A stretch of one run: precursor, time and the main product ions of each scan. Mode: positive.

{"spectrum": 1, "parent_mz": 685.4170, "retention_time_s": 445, "moz": [227.0435], "rel_int": [100]}

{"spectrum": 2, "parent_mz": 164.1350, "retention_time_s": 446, "moz": [121.1311,134.1450,135.1567,136.1613,148.1694,149.1769,162.1923], "rel_int": [12,29,54,11,17,100,7]}

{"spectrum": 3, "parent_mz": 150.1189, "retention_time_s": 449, "moz": [118.1342,120.1520,121.1618,134.1770], "rel_int": [4,22,6,100]}

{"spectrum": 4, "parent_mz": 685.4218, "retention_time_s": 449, "moz": [227.0928,421.1274,683.8934], "rel_int": [96,81,100]}

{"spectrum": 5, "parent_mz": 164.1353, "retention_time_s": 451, "moz": [134.1779,135.1849,148.1992,149.2139,162.2122], "rel_int": [74,100,38,88,20]}

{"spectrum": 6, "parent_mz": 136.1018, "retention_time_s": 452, "moz": [121.1607,122.1647], "rel_int": [100,19]}

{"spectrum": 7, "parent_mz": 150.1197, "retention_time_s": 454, "moz": [134.1383,135.1460,136.1469], "rel_int": [17,100,6]}

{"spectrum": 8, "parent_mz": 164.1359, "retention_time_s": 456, "moz": [121.1236,134.1396,135.1454,136.1512,148.1595,149.1687,162.1828], "rel_int": [14,58,100,18,28,84,18]}

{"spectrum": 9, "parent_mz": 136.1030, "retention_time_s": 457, "moz": [121.1257,122.1264,132.1227], "rel_int": [100,13,15]}

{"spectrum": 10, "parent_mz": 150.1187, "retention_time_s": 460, "moz": [120.0213,134.0310,135.0392,136.0416], "rel_int": [4,20,100,10]}

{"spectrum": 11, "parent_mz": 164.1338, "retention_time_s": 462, "moz": [134.0308,135.0402,136.0421,148.0415,149.0501,150.0527], "rel_int": [84,32,20,18,100,48]}

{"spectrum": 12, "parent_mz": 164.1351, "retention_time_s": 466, "moz": [134.0325,135.0424,136.0462,148.0458,149.0537], "rel_int": [47,29,15,35,100]}

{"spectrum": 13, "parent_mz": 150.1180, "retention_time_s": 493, "moz": [119.9953,134.0026,135.0088,136.0126], "rel_int": [5,15,100,15]}

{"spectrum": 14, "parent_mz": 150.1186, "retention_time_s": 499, "moz": [119.9787,133.9821,134.9902,135.9930], "rel_int": [5,19,100,22]}

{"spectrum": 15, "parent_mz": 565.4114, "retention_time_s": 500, "moz": [158.8336,226.7715,242.7909,513.2608,562.9044,563.0693], "rel_int": [31,100,13,13,17,8]}

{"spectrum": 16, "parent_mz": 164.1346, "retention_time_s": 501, "moz": [120.9859,133.9832,134.9885,147.9882,148.9972,150.0002], "rel_int": [10,58,100,19,36,12]}

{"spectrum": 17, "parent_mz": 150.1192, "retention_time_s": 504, "moz": [119.9715,120.9780,133.9756,134.9827,135.9858], "rel_int": [5,3,21,100,15]}

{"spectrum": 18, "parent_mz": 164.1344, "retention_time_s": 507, "moz": [133.9756,134.9797,147.9778,148.9855,149.9946,150.9884], "rel_int": [47,51,22,100,12,19]}

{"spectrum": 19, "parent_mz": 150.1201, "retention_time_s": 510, "moz": [119.9732,133.9772,134.9842,135.9869], "rel_int": [5,17,100,14]}

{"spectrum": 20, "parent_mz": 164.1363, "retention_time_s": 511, "moz": [119.9728,120.9798,133.9767,134.9809,147.9783,148.9900,149.9901], "rel_int": [19,14,73,100,31,74,23]}

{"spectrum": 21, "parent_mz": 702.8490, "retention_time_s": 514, "moz": [158.8231,226.7587,227.7623,294.6906,698.7998,700.8131,700.9739], "rel_int": [29,100,6,10,6,18,5]}

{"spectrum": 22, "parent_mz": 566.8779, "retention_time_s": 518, "moz": [158.8930,226.8546,298.7830,432.6606,543.7520,564.6362,565.1054], "rel_int": [98,100,5,8,8,7,6]}

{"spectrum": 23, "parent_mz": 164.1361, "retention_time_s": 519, "moz": [121.0213,134.0340,135.0414,148.0498,149.0481,150.0533], "rel_int": [13,12,45,9,100,12]}

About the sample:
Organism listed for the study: Multiple
MS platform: micrOTOF-Q II
Preparation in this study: Ethyl acetate extracts of isolate cultures; LC-MS on micrOTOF-Q II.
This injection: strain: isolate 280; extract: ethyl acetate
